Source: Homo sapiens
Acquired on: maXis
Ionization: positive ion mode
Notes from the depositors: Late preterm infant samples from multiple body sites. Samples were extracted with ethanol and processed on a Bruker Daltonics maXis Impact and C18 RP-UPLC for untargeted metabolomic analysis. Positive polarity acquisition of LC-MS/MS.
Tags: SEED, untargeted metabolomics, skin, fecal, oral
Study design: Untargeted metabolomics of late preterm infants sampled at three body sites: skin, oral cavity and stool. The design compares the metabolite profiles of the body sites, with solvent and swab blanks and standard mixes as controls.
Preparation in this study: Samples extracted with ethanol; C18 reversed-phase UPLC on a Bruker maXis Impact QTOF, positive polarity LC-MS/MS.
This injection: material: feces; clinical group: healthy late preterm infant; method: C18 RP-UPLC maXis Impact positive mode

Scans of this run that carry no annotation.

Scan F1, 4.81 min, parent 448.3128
**major, >20%** 125.0980, 171.1038, 189.1152, 227.1326, 245.1440
**minor, <20%** 97.1030, 107.0883, 145.1031, 158.0848, 159.1192, 213.1669, 215.0284, 215.1854, 246.1458, 319.2491, 333.1701, 337.2571, 339.2750, 397.2305, 412.2932, 414.3063, 415.2397

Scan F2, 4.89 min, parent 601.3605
**major, >20%** 107.0507, 189.1306, 283.1736
**minor, <20%** 108.0544, 133.0663, 147.0814, 190.1339, 261.1126, 284.1760, 285.1785, 365.1424, 366.1456

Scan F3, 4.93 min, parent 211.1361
**major, >20%** 105.0354, 149.0621
**minor, <20%** 77.0397, 91.0546, 95.0497, 106.0397, 107.0499, 150.0632

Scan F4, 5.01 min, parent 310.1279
**major, >20%** 116.0181, 166.9584
**minor, <20%** 71.0139, 100.0229, 118.0335, 167.9616, 168.9549, 184.9698

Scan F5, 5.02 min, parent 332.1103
**major, >20%** 140.0160, 149.0616, 177.0313
**minor, <20%** 93.0713, 100.0236, 105.0354, 106.0383, 109.1031, 121.1045, 122.0049, 141.0179, 142.0118, 150.0650, 157.1247, 158.0265, 190.9682, 195.0423, 201.9729, 233.0938, 294.2184, 332.1107

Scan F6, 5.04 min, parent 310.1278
**major, >20%** 116.0176, 118.0339, 166.9583
**minor, <20%** 71.0145, 86.9915, 100.0227, 167.9611, 168.9549, 184.9700

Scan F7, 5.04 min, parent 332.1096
**major, >20%** 140.0151, 149.0621
**minor, <20%** 95.0883, 105.0350, 106.0385, 145.1026, 150.0653, 168.1396, 177.0316, 195.0404, 211.0777, 229.0795, 247.0902, 332.1128

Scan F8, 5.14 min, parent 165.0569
**major, >20%** 121.0301
**minor, <20%** 77.0402, 84.9609, 95.0504, 105.0351, 106.0468, 111.0452, 122.0357, 165.0582

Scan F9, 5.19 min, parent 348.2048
**major, >20%** 113.0607, 165.0559
**minor, <20%** 91.0560, 95.0856, 105.0342, 109.1026, 111.0840, 114.0631, 121.0303, 122.0311, 133.1066, 149.0630, 150.0637, 156.0356, 167.0756

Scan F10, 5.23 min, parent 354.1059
**major, >20%** 95.0873, 105.0360, 105.0695, 107.0887, 123.0823, 149.0619, 160.9894, 354.1064
**minor, <20%** 81.0736, 131.0844, 135.0850, 145.1040, 165.0921, 171.1200, 177.1317, 197.0114

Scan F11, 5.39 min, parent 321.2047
**major, >20%** 321.2065
**minor, <20%** 93.0701, 95.0854, 105.0349, 107.0840, 145.1041, 179.0012, 197.0140, 215.0233, 221.0792, 257.2703, 319.1881

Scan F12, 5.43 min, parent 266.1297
**major, >20%** 114.0094, 146.9990, 149.0502, 167.0606, 201.0434, 208.9973, 219.0558, 225.0678, 237.0668
**minor, <20%** 126.0084, 126.9707, 128.9854, 131.0387, 140.0063, 144.9810, 147.0335, 162.9930, 165.0462, 181.0008, 190.9865, 205.0374, 247.0495

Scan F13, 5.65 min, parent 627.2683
**major, >20%** 227.1285, 439.1637, 457.1704, 624.0331, 627.2687
**minor, <20%** 125.0963, 149.0595, 185.1324, 213.1154, 249.0679, 263.0790, 301.0955, 440.1710, 453.1822, 458.1784, 471.1920, 542.0130, 560.0157, 565.2205, 625.0365, 625.2379, 625.3187

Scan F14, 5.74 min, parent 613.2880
**major, >20%** 227.1263, 425.1826, 453.1783, 471.1906, 613.2870
**minor, <20%** 125.0970, 149.0597, 245.0691, 263.0792, 285.1009, 301.0976, 365.1386, 373.2075, 387.1695, 426.1895, 443.1927, 454.1741, 493.2477, 551.2437, 611.2663, 611.3207, 611.3701

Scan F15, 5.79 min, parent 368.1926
**major, >20%** 134.9850, 152.9954, 162.9784, 180.9894
**minor, <20%** 85.0296, 105.0330, 125.0945, 153.9971, 163.0773, 182.9986, 199.0011, 243.0577, 366.1371

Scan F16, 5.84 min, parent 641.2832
**major, >20%** 227.1278, 263.0800, 453.1794, 454.1820, 471.1882, 641.2819
**minor, <20%** 125.0958, 151.0763, 155.0313, 228.1290, 245.0690, 280.2622, 301.0959, 319.1085, 324.1395, 337.1059, 338.1011, 397.1520, 415.1611, 455.1810, 472.1948, 639.3412

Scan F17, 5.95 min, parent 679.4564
**major, >20%** 679.4572
**minor, <20%** 149.0575, 153.0898, 184.0759, 227.1248, 261.2208, 311.1275, 335.2152, 337.1047, 338.1074, 363.1171, 364.1201, 365.1346, 365.1986, 365.2300, 366.1368, 367.1376, 367.2046, 381.1272, 676.3586, 677.3331, 677.4205

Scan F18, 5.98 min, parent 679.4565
**major, >20%** 337.1039, 365.1347, 679.4559
**minor, <20%** 338.1059, 363.1188, 363.2050, 364.1219, 365.2258, 366.1389, 367.1427, 367.2076, 677.4383

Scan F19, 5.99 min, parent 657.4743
**major, >20%** 227.1283, 337.1032, 338.1073, 339.1098, 340.1122, 469.0443, 619.2220
**minor, <20%** 117.0913, 125.0947, 149.0596, 171.1030, 189.1092, 341.1156, 341.1933, 371.0787, 389.0903, 397.2227, 415.2325, 451.0379, 469.2401, 620.2249, 639.3338

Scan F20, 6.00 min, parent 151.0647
**major, >20%** 77.0386, 95.0487, 105.0345, 149.0592
**minor, <20%** 78.0420, 96.0522, 106.0377

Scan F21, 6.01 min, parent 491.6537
**major, >20%** 105.0331, 149.0593, 334.0952, 475.1037
**minor, <20%** 106.0365, 150.0626, 179.0010, 197.0113, 215.0220, 267.0529, 273.0763, 285.0629, 335.0984, 336.0923, 345.0629, 371.0789, 372.0820, 389.0888, 390.0930, 476.1076

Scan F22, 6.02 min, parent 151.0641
**major, >20%** 77.0386, 95.0488, 105.0344, 149.0592
**minor, <20%** 78.0419, 96.0521, 106.0377

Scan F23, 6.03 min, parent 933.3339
**major, >20%** 619.2206, 620.2238
**minor, <20%** 469.0443, 621.2228, 622.2221, 637.2309, 638.2335

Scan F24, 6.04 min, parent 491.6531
**major, >20%** 105.0329, 149.0590, 334.0951, 475.1040
**minor, <20%** 106.0362, 150.0626, 179.0008, 197.0111, 215.0221, 267.0532, 273.0761, 285.0635, 335.0978, 336.0934, 345.0627, 371.0782, 372.0818, 389.0887, 476.1074

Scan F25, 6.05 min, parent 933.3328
**major, >20%** 619.2200, 620.2238
**minor, <20%** 469.0444, 621.2220, 622.2246, 637.2297, 638.2325

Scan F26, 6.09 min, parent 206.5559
**major, >20%** 77.0388, 105.0339, 179.0001, 197.0106
**minor, <20%** 95.0484, 106.0453, 117.0008, 149.0567, 150.9863, 160.9900, 168.9914, 198.0140

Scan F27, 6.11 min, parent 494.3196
**major, >20%** 104.1065, 105.0330, 149.0585, 184.0719, 334.0942
**minor, <20%** 86.0961, 124.9984, 150.0610, 178.9993, 185.0752, 197.0099, 215.0202, 267.0521, 285.0626, 311.2555, 335.0951, 371.0764, 389.0880, 475.1014, 476.1070, 476.3094, 494.3200

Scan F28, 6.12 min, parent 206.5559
**major, >20%** 77.0387, 95.0478, 105.0334, 179.0009, 197.0102
**minor, <20%** 56.9650, 150.9839, 160.9899, 168.9926

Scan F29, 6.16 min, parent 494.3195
**major, >20%** 149.0593, 184.0717, 334.0953
**minor, <20%** 86.0952, 104.1061, 105.0324, 105.1107, 124.9989, 150.0618, 179.0021, 185.0775, 197.0108, 215.0204, 258.1082, 285.0605, 311.2544, 335.0990, 371.0746, 389.0882, 475.1050, 476.3077, 494.3185

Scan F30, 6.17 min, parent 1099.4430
**major, >20%** 1099.4443
**minor, <20%** 357.2153, 358.2260, 417.2383, 477.2564, 478.2653, 537.2778, 538.2817, 539.2829, 597.3056, 859.3650, 919.3882, 920.3922, 979.4001, 980.4067, 1039.4226, 1040.4266, 1041.4344, 1042.4235

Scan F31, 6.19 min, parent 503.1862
**major, >20%** 149.0585
**minor, <20%** 99.0433, 105.0325, 150.0620, 193.0839

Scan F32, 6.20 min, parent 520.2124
**major, >20%** 149.0584
**minor, <20%** 99.0436, 105.0327, 150.0618, 193.0846, 271.0711, 337.1249

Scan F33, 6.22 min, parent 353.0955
**major, >20%** 233.0759
**minor, <20%** 93.0702, 105.0299, 105.0668, 107.0847, 109.0977, 119.0849, 121.1001, 128.1433, 147.1138, 164.9940, 179.0060, 215.0224, 234.0800, 261.2191, 267.0530, 296.2542, 337.2023, 351.2222, 353.0971

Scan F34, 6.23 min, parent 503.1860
**major, >20%** 149.0585
**minor, <20%** 99.0424, 105.0319, 150.0616, 193.0841, 282.0814, 337.1275, 373.2260, 501.3273

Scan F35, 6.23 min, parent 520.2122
**major, >20%** 149.0582, 184.0717
**minor, <20%** 99.0437, 105.0318, 150.0612, 163.0733, 185.0729, 193.0842, 275.1237, 337.1228, 517.3110, 517.3814

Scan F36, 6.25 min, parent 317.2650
**major, >20%** 105.0329, 149.0585
**minor, <20%** 95.0843, 106.0366, 150.0622

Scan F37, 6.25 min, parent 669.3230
**major, >20%** 337.1016, 355.2111, 373.2223, 374.2265, 391.2336
**minor, <20%** 149.0596, 227.1280, 233.0739, 338.1036, 339.1085, 339.2451, 353.0954, 353.1543, 353.1941, 356.2170, 357.2149, 361.2266, 369.1885, 371.2053, 392.2336, 396.2457, 669.3236

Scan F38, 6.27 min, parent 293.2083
**major, >20%** 95.0488, 151.1096, 293.2080
**minor, <20%** 79.0537, 81.0328, 81.0685, 93.0692, 105.0321, 105.0687, 107.0840, 109.0610, 121.0640, 121.0988, 135.0802, 149.0590, 149.0938, 152.1149, 165.1252, 177.1262, 178.9999, 197.0131, 215.0211

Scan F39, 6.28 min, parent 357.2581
**major, >20%** 249.0619, 357.2568
**minor, <20%** 105.0317, 107.0836, 137.0940, 142.1543, 149.0583, 156.9758, 163.0731, 174.9850, 192.9991, 211.0150, 213.0434, 231.0515, 233.0619, 250.0647, 296.2576, 333.1187

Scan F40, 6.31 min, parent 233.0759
**major, >20%** 73.0276, 101.0218
**minor, <20%** 102.0264, 110.9742, 128.9832, 146.9957, 174.9878, 193.0043, 197.0128

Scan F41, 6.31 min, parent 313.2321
**major, >20%** 105.0324, 149.0582
**minor, <20%** 106.0355, 150.0618, 293.2061, 294.2120, 313.2320

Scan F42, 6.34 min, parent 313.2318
**major, >20%** 105.0322, 149.0580
**minor, <20%** 150.0617, 293.2093, 313.2318

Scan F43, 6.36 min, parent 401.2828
**major, >20%** 401.2824
**minor, <20%** 105.0326, 147.0426, 149.0586, 163.0731, 197.0089, 215.0180, 271.0671, 289.0773, 345.1390, 346.1413, 399.3031

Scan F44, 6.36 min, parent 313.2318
**major, >20%** 105.0324, 149.0580
**minor, <20%** 106.0358, 150.0614, 313.2308

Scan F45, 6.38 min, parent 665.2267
**major, >20%** 337.1003, 351.1159, 352.1188
**minor, <20%** 335.1201, 338.1041, 339.1059, 353.1227

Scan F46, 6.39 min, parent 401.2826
**major, >20%** 401.2826
**minor, <20%** 105.0325, 149.0573, 163.0709, 197.0102, 215.0206, 271.0682, 289.0807, 345.1392

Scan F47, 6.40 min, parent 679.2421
**major, >20%** 351.1157, 365.1310
**minor, <20%** 337.0997, 338.1068, 352.1197, 353.1216, 366.1367

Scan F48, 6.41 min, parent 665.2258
**major, >20%** 337.1006, 351.1156, 352.1189
**minor, <20%** 338.1035, 353.1238, 663.4189

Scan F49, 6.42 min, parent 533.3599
**major, >20%** 533.3604
**minor, <20%** 95.0881, 105.0306, 149.0579, 150.0624, 184.0711, 189.1173, 193.0836, 193.1248, 233.0733, 285.0602, 415.2757, 431.2809, 473.3150, 530.3468, 531.3580

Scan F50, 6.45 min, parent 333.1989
**major, >20%** 105.0320, 149.0577
**minor, <20%** 106.0338, 150.0616, 197.0065, 215.0218, 331.1856, 333.1987

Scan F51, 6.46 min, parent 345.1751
**major, >20%** 105.0319, 163.0726, 289.1146, 345.1756
**minor, <20%** 106.0359, 147.1152, 149.0598, 164.0750, 178.9984, 215.0375, 216.0414, 233.0530, 290.1176

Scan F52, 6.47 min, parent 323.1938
**major, >20%** 136.9980
**minor, <20%** 105.0319, 109.0035, 138.0023, 155.0084, 211.0705

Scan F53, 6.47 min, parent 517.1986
**major, >20%** 149.0577
**minor, <20%** 105.0323, 113.0586, 150.0612, 193.0834, 351.1398, 515.3646

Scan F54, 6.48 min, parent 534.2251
**major, >20%** 149.0578
**minor, <20%** 105.0317, 113.0576, 150.0610, 193.0835, 347.1073, 351.1378, 417.1443, 531.3554, 532.3635

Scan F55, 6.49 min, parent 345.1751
**major, >20%** 105.0318, 163.0729, 289.1141, 345.1758
**minor, <20%** 106.0382, 145.0984, 149.0582, 153.0541, 164.0753, 215.0418, 233.0512, 267.0250, 290.1195

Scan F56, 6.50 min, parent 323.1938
**major, >20%** 136.9977
**minor, <20%** 109.0036, 138.0008, 155.0083, 211.0708

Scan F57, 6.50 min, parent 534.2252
**major, >20%** 149.0578, 531.3536
**minor, <20%** 104.1045, 105.0317, 113.0568, 125.0918, 135.1147, 149.1325, 150.0611, 163.0725, 184.0686, 193.0842, 195.0941, 227.1290, 307.1155, 347.1043, 351.1411, 415.2808, 478.3236, 501.3040, 532.3585

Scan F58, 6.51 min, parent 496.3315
**major, >20%** 104.1054, 184.0706
**minor, <20%** 86.0950, 124.9979, 185.0739, 258.1062, 313.2692, 478.3217, 496.3323

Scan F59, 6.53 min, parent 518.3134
**major, >20%** 104.1052, 313.2684, 459.2404, 460.2432
**minor, <20%** 86.0951, 105.1092, 146.9792, 149.0565, 180.9565, 184.0710, 216.9739, 240.0926, 314.2719, 461.2445, 478.3203, 479.3307, 515.3048, 515.3585, 515.8046, 516.3182, 516.3625, 518.3138

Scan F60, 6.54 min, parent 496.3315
**major, >20%** 104.1052, 184.0705
**minor, <20%** 86.0950, 124.9978, 185.0732, 258.1060, 313.2686, 478.3210, 496.3318

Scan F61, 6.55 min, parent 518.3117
**major, >20%** 104.1051, 184.0707, 313.2686, 459.2407, 460.2459
**minor, <20%** 86.0942, 105.0302, 109.1005, 133.0852, 146.9789, 149.0562, 314.2741, 345.1902, 449.1870, 461.2370, 478.3239, 485.7713, 515.3002, 515.3594, 515.8035, 516.3630, 518.3179

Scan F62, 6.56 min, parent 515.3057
**major, >20%** 104.1052, 146.9801, 313.2679, 459.2401
**minor, <20%** 105.0311, 127.1112, 149.0562, 163.0717, 184.0707, 314.2696, 419.2471, 459.1937, 460.2407, 478.3192, 479.3246, 486.2710, 512.2947, 513.2364, 513.2838, 513.3081, 513.3456, 515.3005

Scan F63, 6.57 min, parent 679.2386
**major, >20%** 337.0994, 365.1300
**minor, <20%** 337.1930, 338.1023, 339.1052, 366.1331
